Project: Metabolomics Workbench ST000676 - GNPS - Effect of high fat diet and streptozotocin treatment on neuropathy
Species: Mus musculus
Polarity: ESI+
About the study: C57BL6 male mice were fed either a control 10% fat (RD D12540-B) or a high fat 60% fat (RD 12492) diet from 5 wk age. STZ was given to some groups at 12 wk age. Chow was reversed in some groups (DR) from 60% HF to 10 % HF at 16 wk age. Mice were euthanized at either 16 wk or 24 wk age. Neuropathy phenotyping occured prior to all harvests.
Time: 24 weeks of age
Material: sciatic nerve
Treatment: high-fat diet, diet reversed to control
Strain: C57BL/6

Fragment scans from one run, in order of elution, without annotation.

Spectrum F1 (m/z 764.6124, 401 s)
strong (>30%): 764.6050
medium (5-30%): 184.0718 579.5349 623.4971
weak (<5%): 164.0085 185.0745 186.0765 187.0802 607.5557 705.4785 706.5359 721.4714 729.6009 762.1654

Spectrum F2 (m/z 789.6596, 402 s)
strong (>30%): 604.5355 731.6030
medium (5-30%): 184.0718 603.5322 605.5505
weak (<5%): 602.6139 730.4846 754.6268 772.6379

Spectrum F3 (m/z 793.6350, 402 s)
strong (>30%): 184.0726 652.5374 735.5720
medium (5-30%): 185.0752 264.2680 606.5491 607.5590 608.5602 613.6089 734.5680
weak (<5%): 265.2720 791.0678

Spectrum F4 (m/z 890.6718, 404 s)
strong (>30%): 792.6712
medium (5-30%): 264.2682 612.6070 630.6186 648.6273 810.6826
weak (<5%): 600.6089 614.6237 872.6240

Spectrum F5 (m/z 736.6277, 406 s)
strong (>30%): 184.0724 185.0755
medium (5-30%): 186.0772 734.2227
weak (<5%): 124.9991

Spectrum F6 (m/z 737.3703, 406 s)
strong (>30%): 184.0726 185.0753
medium (5-30%): 186.0770
weak (<5%): 187.0800

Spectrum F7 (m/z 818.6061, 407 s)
strong (>30%): 760.5865 818.6138
medium (5-30%): 184.0733 677.5523
weak (<5%): 633.5715

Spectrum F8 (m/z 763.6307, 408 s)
strong (>30%): 184.0730 185.0760 186.0774
medium (5-30%): 187.0803 761.1554
weak (<5%): 124.9995

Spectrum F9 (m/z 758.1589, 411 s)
strong (>30%): 184.0722
weak (<5%): 125.0017 185.0783 339.2893 560.5485 578.5417 578.5700 696.5236 740.5977 740.6296 755.5905

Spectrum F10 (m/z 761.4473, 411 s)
strong (>30%): 184.0722 185.0746
medium (5-30%): 124.9996 184.9609 759.1609
weak (<5%): 86.0973 166.0621 184.8563 496.3381 497.3427 505.3490 578.5203

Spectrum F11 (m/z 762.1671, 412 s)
strong (>30%): 184.0723 185.0751
medium (5-30%): 124.9994 186.0767
weak (<5%): 86.0972 166.0620 497.3409 759.1589 760.1567

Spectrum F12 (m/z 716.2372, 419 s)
strong (>30%): 325.2771 326.2764 339.2852 340.2882 341.3002 376.2646 575.5140
medium (5-30%): 184.0730 327.2764 377.2622 378.2675 390.2763 391.2794 574.5316 575.5537 601.5171 698.5481 699.4388

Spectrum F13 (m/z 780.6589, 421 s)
strong (>30%): 600.5720 762.6255
medium (5-30%): 264.2684 582.5594 618.5811
weak (<5%): 184.0728 252.2682 262.2533 282.2802 570.5630 584.5770 639.5468

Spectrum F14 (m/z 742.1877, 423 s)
strong (>30%): 562.5558 724.6128
medium (5-30%): 264.2696 278.2849 544.5455 550.5562 601.5235 627.5358 627.5591 725.5248
weak (<5%): 184.0771 421.2621 532.5316 546.5762 580.5570 580.5845 601.4879 627.5040

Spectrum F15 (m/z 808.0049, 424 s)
strong (>30%): 627.5885 789.6414
medium (5-30%): 262.2513 263.2561 609.5792 626.5847 645.6024
weak (<5%): 184.0724 264.2675 265.2716 280.2604 608.5786 611.6092 625.5152 644.5931 749.5944 787.5997 790.6408

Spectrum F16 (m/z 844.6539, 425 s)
strong (>30%): 659.5964
medium (5-30%): 786.6016
weak (<5%): 184.0734 352.2855

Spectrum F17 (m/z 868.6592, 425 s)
strong (>30%): 683.5963 810.6006
medium (5-30%): 184.0731

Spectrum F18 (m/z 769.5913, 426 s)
strong (>30%): 628.5369
medium (5-30%): 341.3052 342.3088 627.5342
weak (<5%): 626.5326 767.0997

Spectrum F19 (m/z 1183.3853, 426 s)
strong (>30%): 1120.3588 1183.3859
medium (5-30%): 289.1502 937.1048 993.6501 1050.1942 1087.3418 1120.6948 1123.7296 1139.3673 1173.2605 1177.7078
weak (<5%): 614.3315 831.0327 887.5727 1087.6792 1173.7566 1178.0424

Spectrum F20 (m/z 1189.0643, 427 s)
strong (>30%): 1120.3600 1183.3871 1183.7159
medium (5-30%): 289.1503 937.1112 993.6541 1050.2007 1087.3346 1120.6991 1123.7242 1173.2576 1177.7139 1184.0553 1189.0625
weak (<5%): 614.3322 1087.6738 1139.3638 1178.0470

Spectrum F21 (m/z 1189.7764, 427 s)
strong (>30%): 1121.0316 1184.0566
medium (5-30%): 1088.0085 1121.3634 1174.2621 1178.3835 1183.7214 1184.3927
weak (<5%): 289.1513 937.6119 994.1542 1050.7003 1051.1976 1120.6991 1124.7288 1140.0398 1173.7628 1178.0505

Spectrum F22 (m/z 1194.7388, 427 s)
strong (>30%): 1183.3866 1183.7214
medium (5-30%): 1087.3396 1120.3630 1120.6990 1139.3704 1173.2592 1177.7153 1184.0587 1189.0634
weak (<5%): 289.1526 993.6545 1050.2021 1087.6528 1123.7264 1139.7078 1178.0488 1189.3828

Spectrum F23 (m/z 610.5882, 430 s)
strong (>30%): 592.5661 610.5869
medium (5-30%): 59.0623 252.2662 264.2680 562.5545 574.5571
weak (<5%): 282.2798 283.2641 312.2640 313.2641 328.3224 338.2807 339.2795 534.5103 534.5342 575.5006 593.5038

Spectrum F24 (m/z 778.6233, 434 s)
strong (>30%): 386.2771 389.3049 390.2775 637.5530
medium (5-30%): 385.2742 387.2806 392.2918 393.2952 394.2975 512.3141 760.5579
weak (<5%): 292.3001 464.3137 509.2836 510.2872 636.5438 720.5901 776.0873

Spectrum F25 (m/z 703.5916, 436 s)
strong (>30%): 313.2738 314.2774 339.2890 340.2928 364.2612 365.2650 562.5273
medium (5-30%): 266.2835 279.2676 280.2706 311.2581 312.2613 390.2767 391.2803 462.2979 463.3013 561.5247 685.5352

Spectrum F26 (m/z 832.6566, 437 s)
strong (>30%): 774.5969 814.6528 832.6527
medium (5-30%): 184.0730 264.2689 634.5939 647.5995 652.6034
weak (<5%): 252.2744 282.2805 383.3661 568.3688 633.5842 636.6085 670.6186

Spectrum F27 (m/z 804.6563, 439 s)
strong (>30%): 417.3329 746.6011
medium (5-30%): 184.0732 388.2612 663.5696
weak (<5%): 389.3031 390.2762 415.3225 540.3439 605.5457 619.5709

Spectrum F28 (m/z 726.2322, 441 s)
strong (>30%): 339.2885 388.2658 585.5263
medium (5-30%): 337.2742 390.2792 462.2949
weak (<5%): 337.3015 420.3219 708.5614

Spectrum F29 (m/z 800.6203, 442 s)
strong (>30%): 782.6434 800.6296
medium (5-30%): 184.0731 341.3067 602.5746 603.5338 620.5887
weak (<5%): 262.2535 263.2549 337.2730 590.5794 600.5688 601.5746 618.5813 619.5843 621.5422 638.6005 781.6427

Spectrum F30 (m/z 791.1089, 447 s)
strong (>30%): 184.0735 185.0765
medium (5-30%): 186.0779
weak (<5%): 86.0970 125.0000 264.2700 605.5527 788.1079

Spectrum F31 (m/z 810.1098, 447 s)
strong (>30%): 629.6027 791.6628
medium (5-30%): 264.2695 265.2718 611.5955 627.5343 628.6039 630.6105 647.6209 751.5290 792.6646
weak (<5%): 184.0741 262.2523 263.2590 605.5606 610.5983 613.6157 648.6269

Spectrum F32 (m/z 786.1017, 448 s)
strong (>30%): 184.0721 768.6379
medium (5-30%): 588.5685 606.5795 767.6540
weak (<5%): 86.0976 124.9990 185.0728 264.2697 576.5688 604.5781 604.6096 605.5947 623.6188 624.5850

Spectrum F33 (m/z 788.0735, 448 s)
strong (>30%): 184.0723
medium (5-30%): 124.9993 786.1001
weak (<5%): 86.0970 166.0614 504.3441 506.3606 524.3710 589.5749 605.5483 607.5837 769.6373

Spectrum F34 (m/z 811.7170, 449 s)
strong (>30%): 184.0726 793.6618
medium (5-30%): 752.5297 809.0781
weak (<5%): 86.0971 124.9996 264.2686 628.5337 630.6101 631.6136

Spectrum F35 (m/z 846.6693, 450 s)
strong (>30%): 661.6129 788.6174
medium (5-30%): 184.0725
weak (<5%): 352.2843

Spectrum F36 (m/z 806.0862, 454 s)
strong (>30%): 184.0723 413.3028 414.3060
medium (5-30%): 392.2929 393.2907 415.3266 620.6117 626.5837 664.5718 665.5734 747.6083
weak (<5%): 295.3221 393.3107 417.3418 620.5848 665.5990 747.5825 806.0954

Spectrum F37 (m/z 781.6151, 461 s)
strong (>30%): 389.3044 390.3085 392.2921 393.2946 640.5736
medium (5-30%): 364.2619 365.2646 417.3346 418.3387 512.3124 513.3170 639.5732 763.5840
weak (<5%): 294.3138 295.3201 307.2996 391.3217 779.1021

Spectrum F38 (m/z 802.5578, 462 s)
strong (>30%): 605.5501 622.6077 640.6240 784.6592
medium (5-30%): 184.0728 264.2686 265.2717 339.2889 341.3054 603.5894 604.5941 621.5977 623.5601 783.6561
weak (<5%): 592.5934 602.5858 620.5984 759.5323

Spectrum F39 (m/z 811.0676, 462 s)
strong (>30%): 630.6179 648.6286
medium (5-30%): 649.6284 792.6611
weak (<5%): 184.0729 264.2650 266.2822 284.2946 302.3055 612.6099 627.5302 631.6255 751.5263

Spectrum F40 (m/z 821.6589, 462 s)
strong (>30%): 821.6545
medium (5-30%): 638.5779 762.5778 763.6020 804.6810
weak (<5%): 184.0739 634.5781 635.5720 636.5803 641.6057 641.6509 642.6305 763.6368 786.6595 813.6803 818.9987

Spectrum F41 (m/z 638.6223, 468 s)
strong (>30%): 264.2667 602.5839 620.5956
medium (5-30%): 252.2670 590.5892
weak (<5%): 282.2802 311.2981 356.3438 356.3590 590.6148 603.5151 618.6177

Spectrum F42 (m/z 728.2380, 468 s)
strong (>30%): 339.2909 390.2818 587.5422
medium (5-30%): 392.2897 587.5682 710.5311
weak (<5%): 95.0868 265.2436 305.2784 337.2661 337.2808 462.2984

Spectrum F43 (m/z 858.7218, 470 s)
strong (>30%): 184.0711 673.6102 673.6415
medium (5-30%): 59.0621 129.1001 602.5765 620.6025 730.5497 731.5801 757.5928 782.6714 800.6927 841.6997 855.8923
weak (<5%): 620.5795 679.6331 696.6345

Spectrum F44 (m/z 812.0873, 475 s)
strong (>30%): 631.6195 793.6717
medium (5-30%): 264.2675 265.2711 612.6062 613.6095 615.6253 630.6168 649.6317 794.6744
weak (<5%): 252.2676 253.2706 282.2784 283.2821 601.6091 614.6170 632.6255 648.6271

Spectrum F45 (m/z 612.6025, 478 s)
strong (>30%): 313.2739 339.2899 577.5192
medium (5-30%): 264.2693 595.5304
weak (<5%): 239.2367 265.2512

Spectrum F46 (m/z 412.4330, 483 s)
strong (>30%): 324.3255 412.4275
medium (5-30%): 395.3987
weak (<5%): 323.3235 338.3356 338.3470 341.3676 369.1272

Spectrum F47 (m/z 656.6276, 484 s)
strong (>30%): 264.2685 282.2761 638.6123 638.6360
medium (5-30%): 136.1189 262.2436 262.2589 280.2551 280.2881 281.0117 290.2770 292.2925 309.0488 550.4769 591.3475 591.3743 626.6155
weak (<5%): 250.2518

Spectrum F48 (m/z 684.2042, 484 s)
strong (>30%): 684.2031
medium (5-30%): 341.0192 355.0669 429.0867
weak (<5%): 147.0650 207.0303 221.0842 223.0679 225.0394 266.9962 281.0473 295.1096 324.9821 400.9863 474.9940 489.0497

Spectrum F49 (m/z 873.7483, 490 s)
strong (>30%): 688.6304 815.6970
medium (5-30%): 184.0726 687.6270
weak (<5%): 185.0755 630.6253 648.6266 676.6600 689.6459 694.6815 810.6776 816.6403 828.6823 856.7166 856.7508

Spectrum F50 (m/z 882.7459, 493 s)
strong (>30%): 882.7452
medium (5-30%): 806.6846 824.6837
weak (<5%): 59.0626 184.0740 626.6191 644.6294 823.5571

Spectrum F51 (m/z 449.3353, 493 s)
strong (>30%): 59.0622 449.3365
weak (<5%): 368.3457

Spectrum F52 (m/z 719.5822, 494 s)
strong (>30%): 578.5239 719.5770
medium (5-30%): 184.0719 604.5382
weak (<5%): 59.0605 578.5563 604.5106 702.5175

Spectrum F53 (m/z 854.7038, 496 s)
strong (>30%): 656.6332 674.6440 836.6969 854.6982
medium (5-30%): 264.2677 692.6560
weak (<5%): 184.0727 252.2667 292.2979 644.6327 658.6529 850.6747

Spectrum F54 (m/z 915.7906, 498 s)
strong (>30%): 915.7892
medium (5-30%): 648.6266 810.6843 828.6936
weak (<5%): 88.1136 184.0719 630.5910 630.6237 632.6176 732.5963 794.6927 795.6857 795.7090 812.6832 813.6949 856.5916 857.6592 857.6987

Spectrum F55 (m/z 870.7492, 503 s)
strong (>30%): 794.6859 870.7437
medium (5-30%): 632.6332 812.6968
weak (<5%): 59.0629 184.0729 185.0756 264.2683 602.6203 614.6229 616.6414 650.6436 685.6121 867.9677

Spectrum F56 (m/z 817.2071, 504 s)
strong (>30%): 184.0729
medium (5-30%): 185.0757 798.6959
weak (<5%): 86.0970 124.9996 186.0778 799.6991 814.1000 815.0968

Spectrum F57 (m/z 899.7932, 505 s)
strong (>30%): 794.6832 899.7944
medium (5-30%): 632.6342 812.6961 841.7117
weak (<5%): 88.1132 184.0698 264.2657 601.5382 602.5321 614.6147 614.6448 650.6433 650.6627 714.6286 714.6533 816.6772 839.6985

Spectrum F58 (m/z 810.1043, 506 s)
strong (>30%): 264.2697 392.2928 419.3505 421.3686 630.6160 648.6340 669.6204 792.6763
medium (5-30%): 184.0734 390.2652 544.3793 626.5779 627.5438 632.6379 750.5900 751.5306 782.5809 791.6598

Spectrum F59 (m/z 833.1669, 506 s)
strong (>30%): 184.0728 652.6499 670.6627 833.1684
medium (5-30%): 185.0755 614.6225 632.6332 651.6499 668.6572 669.6576 671.6606 794.6843 815.7250
weak (<5%): 186.0765 634.6489 650.6368 653.6492 814.7113

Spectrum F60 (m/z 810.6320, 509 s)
strong (>30%): 392.2920 419.3505 630.6198 669.6187 792.6677
medium (5-30%): 184.0731 264.2680 390.2775 421.3676 423.3844 542.3607 612.6091 627.5320 632.6287 648.6262 751.5246
weak (<5%): 618.6185
